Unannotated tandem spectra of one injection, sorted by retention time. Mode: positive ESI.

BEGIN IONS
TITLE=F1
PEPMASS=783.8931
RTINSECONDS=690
783.893 999
226.956 28
764.544 20
764.218 13
158.965 13
765.212 13
265.968 13
362.937 12
764.880 10
438.802 10
496.347 9
782.049 9
467.320 8
380.255 8
END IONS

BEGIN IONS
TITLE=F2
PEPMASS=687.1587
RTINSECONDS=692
687.157 999
685.457 411
615.513 263
660.988 262
616.516 234
226.956 118
660.788 93
265.966 79
216.927 75
617.512 72
669.811 71
661.190 66
669.999 61
661.402 56
END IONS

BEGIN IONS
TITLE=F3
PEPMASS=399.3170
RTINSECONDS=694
399.319 999
129.990 146
397.298 49
90.980 48
379.325 27
END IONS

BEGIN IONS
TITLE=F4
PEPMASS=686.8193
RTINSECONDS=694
686.819 999
615.510 362
616.513 137
669.805 65
617.519 56
226.956 49
660.982 49
678.396 49
660.785 45
661.188 42
669.994 41
660.601 38
669.592 37
669.395 36
END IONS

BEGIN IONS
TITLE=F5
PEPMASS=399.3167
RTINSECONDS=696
399.316 999
129.990 102
265.968 37
85.999 35
397.305 30
397.338 29
END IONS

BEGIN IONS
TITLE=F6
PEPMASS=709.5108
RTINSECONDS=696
641.525 999
642.527 497
365.144 124
643.533 108
687.153 92
686.810 81
687.487 69
696.018 51
707.511 50
696.209 43
641.418 35
366.148 34
669.600 32
226.956 30
END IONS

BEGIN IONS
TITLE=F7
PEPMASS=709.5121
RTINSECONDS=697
641.526 999
642.530 439
686.820 104
643.529 101
365.147 85
687.154 84
707.497 69
696.012 65
687.823 65
687.491 55
90.979 51
696.199 39
226.957 36
642.462 31
END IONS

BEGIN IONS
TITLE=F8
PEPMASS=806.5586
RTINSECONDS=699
783.557 999
783.892 998
784.229 853
784.562 459
784.892 182
226.955 100
803.577 68
785.234 50
265.969 47
802.912 46
803.236 46
802.562 32
362.932 32
END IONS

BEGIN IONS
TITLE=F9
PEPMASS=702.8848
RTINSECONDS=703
226.956 999
158.967 142
362.934 138
687.207 124
687.608 98
699.408 90
687.405 88
90.979 82
227.956 64
700.397 63
430.920 59
633.555 59
687.007 56
687.802 55
END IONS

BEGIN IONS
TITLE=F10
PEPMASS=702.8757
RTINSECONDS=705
226.957 999
158.968 204
362.934 120
294.948 67
687.403 57
687.213 52
90.979 48
430.921 48
227.957 37
687.807 34
699.657 33
699.385 32
END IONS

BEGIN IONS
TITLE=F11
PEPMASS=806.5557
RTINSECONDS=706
783.895 999
783.558 914
784.229 706
784.561 390
226.956 380
784.896 205
265.968 199
803.235 193
802.908 130
803.571 101
785.225 93
158.967 79
430.925 73
401.946 63
END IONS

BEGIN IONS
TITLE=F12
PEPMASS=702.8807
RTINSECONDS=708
226.956 999
158.967 200
362.934 138
687.403 69
90.978 54
294.946 46
687.209 40
227.960 34
699.403 33
430.919 33
END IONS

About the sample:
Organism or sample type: Homo sapiens
Mass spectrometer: impact
Run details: method: C18 RP-UHPLC, positive mode, Bruker Maxis Impact; material: Urine
Study: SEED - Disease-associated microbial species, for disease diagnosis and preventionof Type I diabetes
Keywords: SEED Grants, GNPS, Metabolomics, Type 1 Diabetes
